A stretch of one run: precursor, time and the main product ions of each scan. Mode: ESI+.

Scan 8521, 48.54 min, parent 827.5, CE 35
|m/z|intensité|
|-----|-----|
|533.4|89|
|534.6|8|
|535.4|100|
|536.5|5|

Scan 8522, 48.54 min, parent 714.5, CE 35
|m/z|intensité|
|-----|-----|
|573.5|100|
|574.6|32|

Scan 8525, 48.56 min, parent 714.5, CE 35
|m/z|intensité|
|-----|-----|
|573.5|100|

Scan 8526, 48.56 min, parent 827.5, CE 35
|m/z|intensité|
|-----|-----|
|533.4|77|
|535.3|100|

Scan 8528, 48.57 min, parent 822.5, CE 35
|m/z|intensité|
|-----|-----|
|552.3|30|
|650.6|22|
|678.9|16|
|679.6|41|
|681.1|39|
|681.8|100|
|699.5|47|
|763.4|30|
|777.9|18|
|779.5|82|

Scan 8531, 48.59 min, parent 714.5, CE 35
|m/z|intensité|
|-----|-----|
|573.5|100|

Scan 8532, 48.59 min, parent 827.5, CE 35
|m/z|intensité|
|-----|-----|
|533.4|77|
|535.3|100|
|536.3|6|

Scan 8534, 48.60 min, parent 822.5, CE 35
|m/z|intensité|
|-----|-----|
|679.6|20|
|680.9|11|
|681.7|100|
|699.6|11|
|759.2|7|
|762.6|10|
|763.6|13|
|779.4|47|
|804.3|18|
|804.9|12|

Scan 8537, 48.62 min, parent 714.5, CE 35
|m/z|intensité|
|-----|-----|
|573.4|100|

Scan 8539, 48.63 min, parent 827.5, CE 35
|m/z|intensité|
|-----|-----|
|533.4|68|
|535.3|100|
|536.4|5|

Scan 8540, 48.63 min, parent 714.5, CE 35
|m/z|intensité|
|-----|-----|
|573.5|100|
|574.5|11|

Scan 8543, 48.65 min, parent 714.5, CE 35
|m/z|intensité|
|-----|-----|
|573.5|100|

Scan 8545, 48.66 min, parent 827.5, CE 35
|m/z|intensité|
|-----|-----|
|533.3|64|
|535.4|100|
|536.5|4|

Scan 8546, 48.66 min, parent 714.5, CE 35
|m/z|intensité|
|-----|-----|
|573.5|100|
|574.5|43|

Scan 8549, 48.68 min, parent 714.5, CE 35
|m/z|intensité|
|-----|-----|
|573.5|100|

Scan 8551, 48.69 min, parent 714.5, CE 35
|m/z|intensité|
|-----|-----|
|573.5|100|
|574.6|27|

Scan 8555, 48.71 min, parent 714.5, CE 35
|m/z|intensité|
|-----|-----|
|573.5|100|

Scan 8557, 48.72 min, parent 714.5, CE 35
|m/z|intensité|
|-----|-----|
|573.5|100|
|574.5|21|

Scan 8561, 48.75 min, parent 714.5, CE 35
|m/z|intensité|
|-----|-----|
|573.5|100|

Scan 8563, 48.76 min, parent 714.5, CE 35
|m/z|intensité|
|-----|-----|
|573.5|100|
|574.5|6|

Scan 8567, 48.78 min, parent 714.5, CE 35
|m/z|intensité|
|-----|-----|
|573.5|100|

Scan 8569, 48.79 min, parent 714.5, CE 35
|m/z|intensité|
|-----|-----|
|573.5|100|
|574.5|31|

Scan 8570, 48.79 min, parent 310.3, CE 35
|m/z|intensité|
|-----|-----|
|135.1|6|
|149.1|8|
|163.2|6|
|177.1|6|
|212.2|6|
|226.3|5|
|240.3|6|
|254.4|5|
|275.3|84|
|293.2|100|

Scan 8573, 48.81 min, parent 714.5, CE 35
|m/z|intensité|
|-----|-----|
|573.5|100|

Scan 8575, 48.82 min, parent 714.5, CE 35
|m/z|intensité|
|-----|-----|
|573.5|100|
|574.5|25|

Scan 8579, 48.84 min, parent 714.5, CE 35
|m/z|intensité|
|-----|-----|
|573.5|100|

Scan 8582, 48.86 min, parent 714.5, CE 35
|m/z|intensité|
|-----|-----|
|573.5|100|
|574.5|10|

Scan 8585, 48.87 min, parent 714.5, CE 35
|m/z|intensité|
|-----|-----|
|573.5|100|

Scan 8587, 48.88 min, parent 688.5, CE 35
|m/z|intensité|
|-----|-----|
|490.8|4|
|508.2|12|
|526.1|6|
|629.5|6|
|669.8|55|
|670.5|100|
|671.2|11|

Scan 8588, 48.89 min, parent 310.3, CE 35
|m/z|intensité|
|-----|-----|
|135.1|7|
|149.1|8|
|163.2|7|
|177.3|5|
|198.2|5|
|226.2|6|
|240.3|5|
|254.4|5|
|275.4|86|
|293.3|100|

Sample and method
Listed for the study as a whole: Medicago truncatula, blank sample
MS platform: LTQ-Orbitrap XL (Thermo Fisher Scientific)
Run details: organism: Medicago truncatula; tissue: shoot; cultivar: Jemalong A17
Study: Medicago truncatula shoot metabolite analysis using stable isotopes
